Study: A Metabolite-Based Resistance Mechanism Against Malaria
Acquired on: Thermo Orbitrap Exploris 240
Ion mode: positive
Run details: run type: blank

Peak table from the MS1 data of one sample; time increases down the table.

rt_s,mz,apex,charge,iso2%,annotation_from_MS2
1,124.0866,1.3e5,-,-,
2,74.0962,4.8e6,-,-,
2,110.0710,1.8e5,-,-,
3,74.0963,8.3e6,-,-,
3,98.0710,5.7e5,-,-,C4H8N3+
3,128.1179,4.6e5,-,-,
3,131.0812,3.7e5,-,-,
3,167.1539,1.9e5,-,-,
3,126.1023,1.9e5,-,-,
3,86.0791,1.7e5,-,-,
3,81.0445,1.6e5,-,-,
3,112.0867,1.6e5,-,-,
3,103.0863,1.4e5,-,-,
13,194.1171,1.5e5,-,-,
14,60.0442,7.1e5,-,-,
16,74.0963,1.0e6,-,-,
16,98.0710,3.4e5,-,-,C4H8N3+
16,131.0811,1.8e5,-,-,
16,110.0710,1.6e5,-,-,C5H8N3+
16,124.0866,1.5e5,-,-,
21,85.0758,8.4e5,-,-,
24,131.0812,1.8e5,-,-,
24,110.0710,1.3e5,-,-,C5H8N3+
25,60.0442,7.1e5,-,-,
27,98.0710,5.0e5,1,-,
27,124.0866,2.3e5,1,-,
27,128.1179,1.8e5,-,-,
27,194.1171,1.4e5,-,-,
27,81.0445,1.4e5,-,-,
28,85.0758,1.8e6,-,-,C4H9N2+
28,87.0914,1.6e5,-,-,
29,74.0962,1.1e6,-,-,
30,60.0442,7.3e5,-,-,
32,74.0962,1.3e6,-,-,
35,85.0758,1.2e6,-,-,
35,131.0812,1.3e5,-,-,
38,124.0866,1.3e5,-,-,
41,74.0963,1.4e6,-,-,
42,74.0962,1.3e6,-,-,
42,708.5095,7.6e5,1,12,
42,98.0710,4.5e5,-,-,
42,556.3422,2.0e5,-,-,
43,530.3464,5.9e6,1,7,C31H48NO6+
43,680.4786,6.2e5,1,11,
43,663.4522,3.0e5,1,-,
43,647.4572,2.6e5,1,-,
43,554.1747,2.6e5,1,-,
43,628.1932,2.0e5,-,-,
43,637.4667,1.6e5,2,-,
43,593.4405,1.4e5,2,-,
43,615.4537,1.4e5,2,-,
43,403.2318,1.4e5,-,-,
43,528.3112,1.3e5,-,-,
44,502.3154,9.2e6,1,5,
44,485.2888,5.4e6,1,5,C29H41O6+
44,543.3417,7.2e5,1,-,
44,523.2445,4.8e5,1,-,
44,742.6349,3.9e5,-,-,
44,529.3259,3.7e5,1,-,
44,337.2003,2.8e5,1,-,
44,452.3937,2.3e5,1,-,
44,364.3415,2.1e5,1,-,
44,540.4457,1.6e5,1,-,
44,674.4613,1.3e5,1,-,
44,379.2472,1.3e5,-,-,
45,350.3258,5.6e6,1,2,
45,686.5720,1.6e6,1,8,
45,333.2993,1.6e6,1,-,
45,394.3520,1.5e6,1,-,C21H48NO5+
45,714.6034,1.3e6,1,10,
45,691.5275,1.1e6,1,10,
45,507.2706,7.2e5,1,7,
45,438.3780,6.6e5,1,-,C23H52NO6+
45,336.3102,6.4e5,1,-,
45,719.5587,6.4e5,1,14,
45,468.3886,4.6e5,1,-,
45,482.4042,4.6e5,1,-,C25H56NO7+
45,685.5758,4.2e5,-,-,
45,424.3625,4.0e5,1,-,
45,380.3363,3.9e5,1,-,
45,704.5826,3.7e5,1,-,
45,707.5017,3.6e5,-,-,
45,556.4407,3.6e5,1,-,
45,64.0156,3.1e5,-,-,
45,390.3207,3.1e5,1,-,
45,713.6070,3.0e5,-,-,
45,732.6140,2.8e5,1,-,
45,690.5314,2.7e5,-,-,
45,570.4564,2.6e5,1,19,
45,600.4668,2.6e5,1,-,
45,395.2760,2.4e5,-,-,
45,319.2837,2.4e5,-,-,
45,374.3066,2.2e5,1,-,
45,614.4824,2.0e5,1,-,
45,496.4198,1.9e5,1,-,
45,518.3101,1.9e5,-,-,
45,735.5325,1.9e5,1,-,
45,408.3676,1.8e5,1,-,
45,348.3102,1.8e5,-,-,
45,718.5624,1.7e5,-,-,
45,709.5379,1.4e5,-,-,
45,727.5987,1.4e5,-,-,
45,584.4720,1.3e5,-,-,
46,554.5494,1.0e7,1,7,C35H72NO3+
46,526.5183,7.8e6,1,7,C33H68NO3+
46,582.5807,2.4e6,1,8,C37H76NO3+
46,316.2840,4.6e5,1,-,C18H38NO3+
46,61.6170,4.4e5,-,-,
46,512.4146,4.3e5,1,-,
46,378.3570,4.3e5,1,-,
46,427.3020,2.5e5,-,-,
46,355.2834,2.3e5,-,-,C21H39O4+
46,500.3784,2.3e5,1,-,
46,576.4974,2.2e5,1,-,
46,272.2580,2.2e5,-,-,C16H34NO2+
46,419.2396,2.2e5,-,-,
46,644.4930,2.2e5,1,-,
46,397.2577,2.2e5,-,-,
46,377.3253,2.1e5,1,-,
46,658.5407,2.0e5,1,-,
46,300.2891,2.0e5,-,-,
46,249.1692,2.0e5,-,-,
46,663.4962,1.5e5,-,-,
46,331.2838,1.5e5,-,-,
46,592.4924,1.4e5,-,-,
46,308.2790,1.4e5,-,-,
46,61.7285,1.4e5,-,-,
46,422.3468,1.4e5,-,-,
46,442.3155,1.3e5,-,-,
46,373.2941,1.3e5,-,-,
46,688.5190,1.3e5,1,-,
47,548.4662,2.5e6,1,5,C34H62NO4+
47,564.4610,8.6e5,1,7,C34H62NO5+
47,470.4558,2.9e5,1,-,
47,498.4871,2.9e5,1,-,C31H64NO3+
47,442.3365,2.6e5,1,-,
47,294.2269,2.2e5,1,-,
47,437.3729,2.1e5,-,-,
47,540.4250,1.6e5,-,-,
48,98.0710,4.8e5,-,-,
48,404.2060,4.1e5,1,-,
48,342.3723,2.7e5,1,-,
48,387.1795,2.3e5,1,-,
48,442.4245,2.0e5,-,-,
48,110.0710,1.6e5,-,-,
49,298.3461,1.0e7,1,2,C20H44N+
49,328.3567,8.3e5,1,-,C21H46NO+
49,228.1953,8.0e5,1,-,C13H26NO2+
49,414.3933,5.8e5,1,-,C25H52NO3+
49,432.2371,4.6e5,1,-,C24H34NO6+
49,384.2948,3.9e5,1,-,
49,344.3152,1.6e5,-,-,
49,214.1797,1.5e5,-,-,
50,98.0962,5.8e6,1,-,C6H12N+
50,74.0962,1.6e6,-,-,
50,372.3464,2.8e5,1,-,C22H46NO3+
50,270.3150,2.7e5,-,-,
50,326.2529,2.6e5,-,-,
50,430.3701,1.8e5,-,-,
50,182.1535,1.6e5,-,-,
50,207.1586,1.5e5,-,-,
51,300.3254,2.3e6,1,-,
51,309.2265,6.6e5,-,-,C15H33O6+
51,256.2994,4.8e5,1,-,C17H38N+
51,244.1902,4.8e5,-,-,C13H26NO3+
51,226.1797,4.2e5,-,-,C13H24NO2+
51,298.3099,4.1e5,1,-,
51,358.3308,3.3e5,-,-,
51,131.0812,3.1e5,-,-,
51,306.2552,2.0e5,-,-,
51,128.1179,1.7e5,-,-,
51,73.0646,1.5e5,-,-,
51,87.0914,1.5e5,-,-,
51,312.3254,1.3e5,-,-,
51,200.1641,1.3e5,-,-,
52,98.0962,7.3e6,1,-,C6H12N+
52,314.3047,2.2e6,1,18,C19H40NO2+
52,270.2787,1.2e6,1,-,C17H36NO+
52,251.1848,8.5e5,-,-,C12H27O5+
52,330.2996,7.9e5,-,-,C19H40NO3+
52,80.0493,7.7e5,-,-,
52,242.2838,6.7e5,1,-,C16H36N+
52,82.0649,2.9e5,-,-,
52,330.3360,2.2e5,-,-,C20H44NO2+
52,325.2476,1.4e5,-,-,
53,286.3099,9.0e5,1,-,
53,344.3515,5.9e5,-,-,C21H46NO2+
53,328.1959,3.3e5,-,-,C13H30NO8+
53,342.2114,1.9e5,-,-,
54,316.3203,1.7e8,1,2,C19H42NO2+
54,286.2736,5.2e6,1,17,C17H36NO2+
54,214.2525,5.0e6,1,-,C14H32N+
54,360.3465,3.0e6,1,-,C21H46NO3+
54,74.0963,2.4e6,-,-,
54,314.2169,1.4e6,-,-,
54,360.3273,1.4e6,1,-,
54,258.2787,1.3e6,1,-,
54,268.1751,1.2e6,-,-,C11H26NO6+
54,60.0442,9.4e5,-,-,
54,298.1853,6.9e5,-,-,
